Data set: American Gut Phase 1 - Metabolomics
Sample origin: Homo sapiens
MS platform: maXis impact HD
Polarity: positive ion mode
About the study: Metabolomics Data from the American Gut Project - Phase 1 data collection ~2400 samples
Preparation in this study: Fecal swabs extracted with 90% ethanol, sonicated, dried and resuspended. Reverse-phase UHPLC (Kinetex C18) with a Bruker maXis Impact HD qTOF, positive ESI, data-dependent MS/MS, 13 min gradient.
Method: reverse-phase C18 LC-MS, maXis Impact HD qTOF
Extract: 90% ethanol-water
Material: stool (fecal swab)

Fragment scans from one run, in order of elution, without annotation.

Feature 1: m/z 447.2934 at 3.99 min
#Peak m/z	RelativeIntensity
85.064	13
149.029	27
166.101	20
186.111	19
193.056	23
229.004	12
248.081	12
277.006	13
278.204	13
367.125	13
385.088	26
385.137	96
399.116	18
401.139	18
403.145	147
421.158	29
424.162	12
426.148	15
427.140	22
431.187	15
445.373	13
447.293	1000

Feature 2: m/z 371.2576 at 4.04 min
#Peak m/z	RelativeIntensity
131.088	161
145.099	224
147.118	134
157.103	152
162.141	143
171.008	137
186.143	116
208.761	119
213.159	131
237.809	227
243.141	143
249.162	137
287.116	131
305.227	119
311.211	221
316.057	113
335.232	185
353.250	340
354.250	116
355.274	239
369.244	412
371.260	1000

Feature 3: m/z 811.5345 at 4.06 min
#Peak m/z	RelativeIntensity
159.114	43
211.148	60
243.141	40
305.222	110
323.236	237
324.241	42
341.249	52
351.233	425
352.233	86
353.251	64
354.248	47
369.243	288
370.246	80
371.258	59
387.253	559
388.257	142
389.268	63
405.219	43
405.265	1000
406.268	259
407.276	167
408.285	55

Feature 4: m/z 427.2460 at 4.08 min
#Peak m/z	RelativeIntensity
97.069	46
126.025	34
141.090	33
155.088	32
171.015	43
183.051	34
190.110	45
211.144	32
233.160	37
247.165	33
285.129	36
329.073	33
355.258	32
371.193	35
385.137	131
394.225	37
402.142	36
403.153	75
404.170	37
405.142	37
410.272	32
427.245	1000

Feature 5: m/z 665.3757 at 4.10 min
#Peak m/z	RelativeIntensity
81.068	60
121.102	70
145.052	72
149.017	70
155.098	88
169.099	79
201.035	65
229.143	95
268.982	67
315.168	72
323.199	74
366.143	79
401.137	77
413.236	91
420.154	77
467.179	63
475.990	91
564.646	84
591.360	65
637.320	74
662.320	107
665.373	1000

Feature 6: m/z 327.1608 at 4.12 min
#Peak m/z	RelativeIntensity
97.101	104
104.063	78
107.052	104
121.066	188
133.066	103
147.080	328
149.135	45
156.094	45
163.118	48
171.013	54
185.030	328
185.097	71
199.040	49
213.056	63
225.052	78
253.090	102
283.034	48
309.093	71
309.153	1000
310.158	300
311.161	59
325.156	92

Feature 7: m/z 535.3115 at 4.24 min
#Peak m/z	RelativeIntensity
129.065	51
133.086	101
133.101	66
166.085	50
177.111	81
188.112	109
189.157	53
213.131	51
220.088	53
236.165	51
248.065	60
306.167	83
308.070	55
383.091	61
474.325	55
513.162	75
517.268	65
518.318	51
529.235	66
532.223	76
533.293	55
535.311	1000

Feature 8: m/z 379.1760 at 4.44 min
#Peak m/z	RelativeIntensity
81.071	66
117.071	96
157.095	66
171.115	70
177.122	85
183.089	68
185.026	136
199.036	85
199.109	94
227.065	66
229.155	66
279.213	70
321.180	81
323.134	70
341.277	66
348.846	68
361.184	250
362.183	173
366.991	66
377.148	109
377.209	66
379.171	1000

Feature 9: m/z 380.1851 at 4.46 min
#Peak m/z	RelativeIntensity
85.102	315
93.065	304
111.085	457
149.041	359
159.119	576
161.040	337
171.012	739
185.035	293
195.059	565
199.041	554
213.063	315
222.097	457
233.160	413
259.137	315
276.983	326
282.177	337
301.168	391
312.175	315
315.164	380
319.137	348
321.164	500
361.182	1000

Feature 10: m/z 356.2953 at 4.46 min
#Peak m/z	RelativeIntensity
85.102	93
95.050	173
100.078	83
119.083	98
120.087	85
133.071	105
133.100	198
138.059	100
149.131	120
159.116	112
171.012	102
177.128	237
185.027	98
187.148	117
199.155	85
201.163	183
213.161	117
228.185	85
247.052	83
286.212	83
339.269	193
356.297	1000

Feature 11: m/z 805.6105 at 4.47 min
#Peak m/z	RelativeIntensity
109.063	54
229.168	46
267.085	48
366.223	54
370.228	48
410.190	46
413.281	48
414.298	1000
415.303	190
430.291	88
445.271	58
464.133	46
465.288	48
470.288	46
479.255	51
606.169	48
633.819	53
672.978	54
699.380	48
727.433	54
777.899	78
778.787	56

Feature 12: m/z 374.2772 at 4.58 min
#Peak m/z	RelativeIntensity
119.085	42
133.101	35
145.103	47
159.116	52
171.117	32
173.134	37
185.132	52
197.131	32
199.149	52
213.164	74
227.179	47
239.181	103
240.185	33
245.154	72
254.204	67
255.208	35
273.183	48
319.242	31
337.253	43
355.263	1000
356.265	233
374.277	70

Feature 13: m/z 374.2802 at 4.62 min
#Peak m/z	RelativeIntensity
119.086	54
133.104	42
145.102	112
157.101	43
159.118	85
161.133	49
173.132	52
185.132	66
199.149	57
213.161	52
227.177	51
237.164	45
239.181	120
241.194	46
254.202	75
273.188	52
337.250	103
354.277	54
355.264	1000
356.264	314
372.289	119
374.278	50

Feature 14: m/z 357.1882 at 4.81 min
#Peak m/z	RelativeIntensity
95.086	49
99.047	32
115.040	31
119.086	35
139.816	34
141.095	34
147.117	66
161.131	58
173.143	33
185.131	31
189.171	40
193.122	32
215.179	71
227.145	35
229.197	39
243.207	55
247.168	83
278.221	30
286.186	39
301.212	35
355.269	67
357.189	1000

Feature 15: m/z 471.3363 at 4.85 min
#Peak m/z	RelativeIntensity
89.059	30
133.085	41
171.138	1000
172.143	119
453.306	127
454.306	32

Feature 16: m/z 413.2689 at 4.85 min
#Peak m/z	RelativeIntensity
113.095	41
149.008	38
153.143	41
161.126	35
171.102	42
171.136	52
172.147	41
191.078	31
207.056	50
227.168	47
255.216	39
299.213	36
311.153	50
355.258	31
357.028	33
357.271	30
358.292	28
373.145	35
391.165	47
393.299	53
411.188	38
413.271	1000

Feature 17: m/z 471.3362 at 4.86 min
#Peak m/z	RelativeIntensity
89.060	45
133.088	24
171.138	1000
172.142	106
177.113	22
453.305	132
454.310	46
471.335	27

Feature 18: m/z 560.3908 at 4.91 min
#Peak m/z	RelativeIntensity
89.060	40
133.085	50
171.138	1000
172.142	105
541.358	158
542.363	54
558.386	323
560.398	25

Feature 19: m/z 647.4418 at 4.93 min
#Peak m/z	RelativeIntensity
89.059	48
133.087	79
171.138	1000
172.141	102
177.112	23
629.411	115
630.414	31
647.441	153

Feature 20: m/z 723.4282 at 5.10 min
#Peak m/z	RelativeIntensity
85.103	29
89.060	26
140.085	47
160.120	29
175.096	33
177.113	27
211.158	31
337.241	27
405.168	36
408.300	37
411.149	37
411.250	1000
412.257	351
413.258	195
445.240	41
446.240	27
488.248	35
505.306	28
544.185	37
640.888	38
701.310	29
719.457	30

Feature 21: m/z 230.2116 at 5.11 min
#Peak m/z	RelativeIntensity
113.963	38
155.137	75
182.966	38
202.218	291
203.219	176
212.194	157
230.214	1000

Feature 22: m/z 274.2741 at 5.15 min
#Peak m/z	RelativeIntensity
85.093	55
116.067	53
212.201	246
212.245	102
255.250	104
256.262	110
274.278	1000

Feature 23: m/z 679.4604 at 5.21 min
#Peak m/z	RelativeIntensity
87.045	24
89.059	20
171.009	18
199.096	18
199.145	25
216.127	19
231.069	17
233.148	18
292.189	22
293.063	18
296.135	18
335.160	17
343.124	17
357.152	41
371.164	28
514.694	28
527.569	21
551.243	18
558.303	24
677.375	20
677.837	18
679.461	1000

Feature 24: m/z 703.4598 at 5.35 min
#Peak m/z	RelativeIntensity
161.135	39
177.163	34
181.127	31
183.119	35
185.132	46
199.147	32
209.156	42
211.146	42
213.163	59
221.151	36
225.167	41
247.168	63
255.174	35
279.207	42
337.253	313
355.264	1000
356.267	239
357.279	399
358.281	82
373.275	884
374.275	238
375.285	56

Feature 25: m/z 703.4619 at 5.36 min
#Peak m/z	RelativeIntensity
147.119	48
159.116	65
161.134	45
173.131	88
193.123	54
213.165	114
225.166	133
226.166	50
227.181	48
233.156	57
283.205	114
319.247	104
337.253	345
338.260	88
345.209	90
355.264	1000
356.267	245
357.281	513
358.156	46
358.283	59
373.274	827
374.278	270

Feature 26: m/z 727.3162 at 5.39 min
#Peak m/z	RelativeIntensity
89.051	97
96.087	123
129.074	102
143.087	97
169.104	133
185.127	97
225.167	110
285.185	232
396.252	172
413.264	595
414.277	115
415.284	209
416.274	120
427.208	214
545.279	196
605.294	329
665.310	224
666.340	167
667.294	238
703.304	104
725.332	1000
727.319	830

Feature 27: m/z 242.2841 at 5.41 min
#Peak m/z	RelativeIntensity
173.096	79
201.167	67
225.180	53
242.286	1000

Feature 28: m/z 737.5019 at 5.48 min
#Peak m/z	RelativeIntensity
156.087	23
236.117	21
297.181	47
299.239	25
374.199	21
464.200	24
475.215	21
499.229	21
559.255	21
562.369	24
581.348	22
617.973	23
679.301	34
681.314	41
731.318	22
733.457	21
734.353	28
734.489	35
734.966	22
735.482	30
735.603	22
737.502	1000

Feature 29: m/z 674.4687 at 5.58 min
#Peak m/z	RelativeIntensity
89.059	91
133.086	39
199.170	1000
200.173	108
657.443	91
658.452	25
674.472	473

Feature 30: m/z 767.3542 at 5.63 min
#Peak m/z	RelativeIntensity
89.058	571
144.076	385
175.096	330
187.110	341
201.129	308
225.149	297
285.104	462
333.714	330
344.697	341
373.180	308
385.185	308
395.723	396
430.200	319
436.155	308
520.143	341
580.297	297
603.306	407
649.374	297
688.518	363
757.385	352
765.408	429
765.468	1000

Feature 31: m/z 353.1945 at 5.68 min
#Peak m/z	RelativeIntensity
77.004	382
81.071	1000
89.059	412
95.085	779
137.097	294
151.148	926
203.091	471
205.192	353
211.172	309
233.195	441
248.161	353
271.197	309
293.212	441
293.883	265
307.287	324
331.301	368

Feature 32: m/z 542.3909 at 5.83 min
#Peak m/z	RelativeIntensity
89.060	214
99.113	104
103.040	420
133.088	207
135.120	93
149.098	93
177.112	125
199.173	74
207.125	132
250.150	88
277.107	121
315.243	79
356.171	93
385.210	278
423.340	84
486.333	74
524.284	84
525.359	278
526.372	102
527.394	77
539.344	107
542.384	1000

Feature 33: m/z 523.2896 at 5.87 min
#Peak m/z	RelativeIntensity
87.048	79
88.038	91
93.071	79
105.069	82
107.052	77
124.079	89
127.148	75
133.084	98
146.097	86
155.081	79
199.170	98
273.983	105
343.229	135
344.201	75
359.256	86
403.242	182
405.229	93
463.258	161
464.256	84
465.249	107
521.279	103
523.293	1000

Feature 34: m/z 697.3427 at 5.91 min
#Peak m/z	RelativeIntensity
119.086	200
133.087	138
145.101	73
161.130	80
177.116	113
209.122	85
309.224	71
375.203	107
397.246	87
455.285	138
457.256	131
515.298	131
575.325	82
635.343	240
636.350	98
637.328	167
670.282	69
693.987	105
694.338	98
694.367	120
695.360	1000
697.345	931

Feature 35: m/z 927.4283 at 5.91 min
#Peak m/z	RelativeIntensity
133.084	143
155.082	88
183.118	81
209.130	83
211.151	90
566.322	99
567.295	224
625.341	103
626.343	94
627.315	81
745.357	97
807.390	110
827.396	78
846.438	83
865.430	97
867.392	137
868.403	87
923.449	152
924.411	90
924.456	79
925.438	942
927.428	1000

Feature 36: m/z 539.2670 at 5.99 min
#Peak m/z	RelativeIntensity
110.103	28
127.148	30
265.162	38
378.184	49
407.221	67
408.230	44
409.204	31
421.205	36
423.219	61
435.233	36
437.204	37
438.236	30
439.251	66
448.229	32
451.206	86
477.249	55
509.252	41
511.276	53
512.273	31
521.260	27
537.268	180
539.263	1000

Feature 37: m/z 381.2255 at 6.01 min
#Peak m/z	RelativeIntensity
95.087	61
133.100	37
160.126	30
161.102	45
168.089	30
171.013	38
179.172	58
185.028	38
203.152	31
217.054	52
229.204	40
240.240	42
243.203	45
263.240	33
311.947	37
321.195	86
322.202	31
341.220	105
359.213	37
361.278	52
379.200	33
381.227	1000

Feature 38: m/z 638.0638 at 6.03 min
#Peak m/z	RelativeIntensity
87.042	476
89.058	786
102.067	533
133.084	1000
144.080	258
166.084	262
177.111	375
209.118	245
221.138	664
222.814	245
243.155	271
263.146	253
265.170	240
287.178	253
291.232	393
330.726	249
332.170	223
354.227	223
407.205	288
635.346	528
636.354	236
636.426	345

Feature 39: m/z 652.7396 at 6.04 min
#Peak m/z	RelativeIntensity
87.040	203
89.060	793
102.068	232
133.087	1000
147.082	306
166.089	314
173.105	232
175.096	196
177.114	354
188.102	214
199.130	236
200.099	203
211.131	192
247.210	196
276.160	240
291.234	299
300.874	199
367.129	207
505.352	225
645.412	255
646.731	321
651.084	203

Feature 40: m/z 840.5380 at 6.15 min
#Peak m/z	RelativeIntensity
89.060	15
133.085	20
227.202	33
228.204	32
639.356	24
836.589	16
837.505	78
838.005	66
838.509	37
839.004	17
840.538	1000

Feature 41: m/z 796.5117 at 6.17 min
#Peak m/z	RelativeIntensity
133.086	23
227.201	25
228.204	25
595.329	24
792.559	16
793.475	56
793.978	54
794.481	29
796.513	1000

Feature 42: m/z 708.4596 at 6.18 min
#Peak m/z	RelativeIntensity
133.087	17
507.280	37
705.424	39
705.924	48
708.460	1000

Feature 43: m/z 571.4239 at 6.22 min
#Peak m/z	RelativeIntensity
89.060	42
133.086	43
177.113	24
227.201	1000
228.204	160
553.394	136
554.398	47
571.424	87

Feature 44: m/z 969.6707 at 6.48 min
#Peak m/z	RelativeIntensity
167.085	38
187.114	31
189.136	34
295.203	52
385.248	39
527.328	40
591.384	29
669.403	61
727.398	48
727.464	28
733.416	30
776.437	31
848.429	43
849.482	43
854.449	32
871.392	50
907.452	37
918.262	28
966.540	51
966.729	41
967.442	222
969.668	1000

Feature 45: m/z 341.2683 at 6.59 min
#Peak m/z	RelativeIntensity
81.072	163
87.044	137
95.084	104
97.097	62
107.087	130
109.106	126
119.063	100
121.104	126
122.110	88
133.105	100
137.131	62
149.150	66
151.150	59
175.150	57
177.165	147
207.184	66
229.161	71
240.232	64
306.297	81
321.082	78
323.284	154
341.264	1000

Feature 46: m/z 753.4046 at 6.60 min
#Peak m/z	RelativeIntensity
89.063	56
102.068	49
115.052	58
124.082	70
134.108	54
177.109	74
204.196	52
307.259	113
325.275	136
513.324	128
569.377	56
631.384	74
633.366	134
692.433	86
693.386	239
694.386	67
749.390	55
749.461	130
750.470	311
751.433	359
751.549	128
753.404	1000

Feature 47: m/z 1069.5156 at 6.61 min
#Peak m/z	RelativeIntensity
145.100	50
161.130	40
199.152	44
649.368	38
650.361	44
707.411	47
709.400	94
767.431	58
769.416	84
771.461	47
829.432	67
887.476	41
889.462	130
890.451	52
947.497	40
949.471	62
950.507	62
1009.498	121
1010.494	72
1065.536	81
1067.534	234
1069.525	1000

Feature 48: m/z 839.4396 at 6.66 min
#Peak m/z	RelativeIntensity
89.062	68
117.071	65
163.103	65
227.188	52
247.214	64
539.339	72
540.342	80
599.357	112
600.366	118
657.399	147
659.369	137
660.380	61
719.370	69
719.405	98
777.450	118
778.436	55
779.408	261
780.437	140
835.451	121
836.446	67
837.461	546
839.445	1000

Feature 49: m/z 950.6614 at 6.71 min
#Peak m/z	RelativeIntensity
89.061	59
121.098	21
131.070	31
133.083	111
145.102	34
175.087	44
177.115	49
196.154	24
255.233	1000
256.236	117
265.170	29
299.267	39
319.240	27
670.879	24
727.414	43
791.996	22
835.448	24
869.205	27
895.460	61
946.148	31
947.624	24
950.661	404

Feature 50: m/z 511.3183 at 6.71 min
#Peak m/z	RelativeIntensity
81.030	77
86.056	61
89.057	108
124.080	56
149.038	71
177.116	113
188.107	131
223.173	57
225.189	64
227.202	325
228.202	120
255.232	612
256.231	260
316.294	57
327.214	76
398.316	64
473.350	72
491.375	117
500.332	92
504.539	72
509.288	108
511.317	1000

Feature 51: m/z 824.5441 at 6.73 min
#Peak m/z	RelativeIntensity
255.234	22
256.234	19
595.334	28
820.504	13
820.577	20
821.488	14
824.542	1000

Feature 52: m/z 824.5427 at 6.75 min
#Peak m/z	RelativeIntensity
255.233	21
256.236	21
595.330	31
820.589	18
824.542	1000

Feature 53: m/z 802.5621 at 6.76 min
#Peak m/z	RelativeIntensity
89.059	53
133.085	52
177.115	56
255.232	1000
256.236	186
387.310	24
802.565	42

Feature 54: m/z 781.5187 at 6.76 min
#Peak m/z	RelativeIntensity
779.513	1000
781.519	109

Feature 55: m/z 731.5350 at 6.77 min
#Peak m/z	RelativeIntensity
89.060	42
133.086	52
177.111	31
255.232	1000
256.236	167
257.238	21
507.281	24
713.506	53
731.537	145

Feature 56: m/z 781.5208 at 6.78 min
#Peak m/z	RelativeIntensity
779.514	1000
781.521	103

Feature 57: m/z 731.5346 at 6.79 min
#Peak m/z	RelativeIntensity
89.059	47
133.086	86
177.112	37
255.232	1000
256.235	200
507.282	22
713.506	113
714.509	36
731.534	278

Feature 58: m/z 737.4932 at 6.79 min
#Peak m/z	RelativeIntensity
735.487	1000
737.494	102

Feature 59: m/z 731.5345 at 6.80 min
#Peak m/z	RelativeIntensity
89.060	47
133.086	59
177.112	35
255.233	1000
256.236	189
507.279	23
713.507	87
714.514	26
731.538	169

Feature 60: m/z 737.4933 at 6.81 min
#Peak m/z	RelativeIntensity
735.486	1000
737.493	102
